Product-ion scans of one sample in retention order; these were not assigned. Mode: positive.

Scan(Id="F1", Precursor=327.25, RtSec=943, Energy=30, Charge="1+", mz=np.array([225.16, 225.15, 56.78, 133.53, 58.06, 60.40, 97.94, 92.60, 234.82, 56.61, 185.60, 74.06, 113.85, 79.38]), intensity=np.array([100, 70, 61, 57, 57, 56, 56, 54, 54, 53, 52, 51, 49, 48]))

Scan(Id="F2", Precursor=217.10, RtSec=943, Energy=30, mz=np.array([68.11, 68.11, 70.97, 77.31, 174.66, 169.33, 51.57, 77.25, 60.24, 58.20, 78.89, 65.41, 80.76, 141.60]), intensity=np.array([100, 100, 97, 93, 93, 88, 87, 86, 85, 82, 79, 78, 77, 77]))

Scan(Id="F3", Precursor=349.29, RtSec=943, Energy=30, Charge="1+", mz=np.array([301.49, 127.91, 68.02, 62.81, 199.80, 67.97, 221.56, 58.11, 159.16, 62.76, 60.30, 107.59, 58.08, 144.16]), intensity=np.array([100, 35, 33, 32, 32, 31, 31, 31, 31, 30, 30, 30, 29, 29]))

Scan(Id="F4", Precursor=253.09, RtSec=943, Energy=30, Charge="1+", mz=np.array([223.84, 96.83, 84.40, 74.44, 65.44, 206.31, 211.18, 167.82, 168.48, 77.43, 100.51, 65.52, 65.64, 152.26]), intensity=np.array([100, 31, 28, 27, 26, 26, 25, 25, 25, 25, 24, 24, 23, 23]))

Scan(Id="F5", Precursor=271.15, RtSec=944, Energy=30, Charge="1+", mz=np.array([68.21, 115.26, 124.38, 69.30, 58.95, 250.27, 71.19, 73.76, 65.45, 145.17, 68.22, 62.97, 72.98, 186.68]), intensity=np.array([100, 95, 90, 86, 86, 85, 84, 82, 82, 81, 81, 79, 79, 78]))

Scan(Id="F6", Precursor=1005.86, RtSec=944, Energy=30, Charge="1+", mz=np.array([221.93, 301.48, 71.01, 301.50, 719.65, 345.08, 96.62, 71.01, 825.31, 192.96, 261.28, 87.75, 97.41, 113.22]), intensity=np.array([100, 45, 32, 31, 27, 27, 27, 27, 26, 26, 26, 25, 25, 25]))

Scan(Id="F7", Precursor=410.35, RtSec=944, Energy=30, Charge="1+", mz=np.array([224.56, 224.55, 177.72, 191.33, 203.25, 312.74, 127.65, 62.90, 65.29, 67.99, 58.90, 59.46, 74.15, 70.99]), intensity=np.array([100, 89, 59, 56, 55, 51, 50, 50, 48, 48, 47, 46, 46, 46]))

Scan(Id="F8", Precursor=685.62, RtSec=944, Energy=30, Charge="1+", mz=np.array([301.50, 110.93, 517.11, 93.58, 293.67, 310.05, 72.62, 201.97, 62.32, 111.72, 82.75, 97.92, 142.33, 65.44]), intensity=np.array([100, 48, 47, 44, 42, 42, 42, 42, 39, 39, 39, 38, 38, 38]))

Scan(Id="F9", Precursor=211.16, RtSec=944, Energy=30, mz=np.array([68.03, 68.19, 77.22, 68.12, 73.93, 177.24, 62.86, 138.33, 102.13, 198.36, 62.90, 119.93, 64.16, 62.87]), intensity=np.array([100, 94, 93, 92, 87, 85, 84, 82, 79, 79, 78, 77, 77, 75]))

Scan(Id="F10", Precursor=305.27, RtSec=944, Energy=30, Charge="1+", mz=np.array([224.56, 224.55, 130.69, 65.33, 138.67, 67.97, 84.39, 68.02, 70.04, 191.05, 107.31, 74.23, 65.32, 107.49]), intensity=np.array([100, 56, 53, 50, 48, 46, 45, 45, 45, 45, 44, 43, 40, 40]))

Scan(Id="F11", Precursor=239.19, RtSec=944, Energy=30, mz=np.array([224.54, 63.48, 71.61, 97.57, 183.55, 196.54, 63.48, 178.95, 63.25, 147.02]), intensity=np.array([100, 45, 43, 42, 40, 40, 40, 38, 38, 36]))

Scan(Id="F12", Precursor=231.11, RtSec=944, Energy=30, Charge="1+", mz=np.array([222.08, 65.43, 50.79, 65.37, 115.26, 195.62, 54.15, 77.41, 118.04, 62.94, 63.01, 50.31, 55.89, 216.01]), intensity=np.array([100, 24, 24, 22, 22, 21, 21, 21, 20, 20, 20, 19, 19, 19]))

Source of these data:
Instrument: Thermo Q Exactive HF-X Orbitrap
Preparation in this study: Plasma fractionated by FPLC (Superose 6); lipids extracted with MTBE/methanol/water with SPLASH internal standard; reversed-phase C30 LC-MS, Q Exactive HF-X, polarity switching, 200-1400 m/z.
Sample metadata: run type: pooled QC; method: reversed phase C30, polarity switching; sample source: Plasma VLDL Fraction; sec fraction: QC Pool; chromatography: Reversed phase; Thermo Accucore C30 (150 x 2.1 mm, 2.6 µm)
Title: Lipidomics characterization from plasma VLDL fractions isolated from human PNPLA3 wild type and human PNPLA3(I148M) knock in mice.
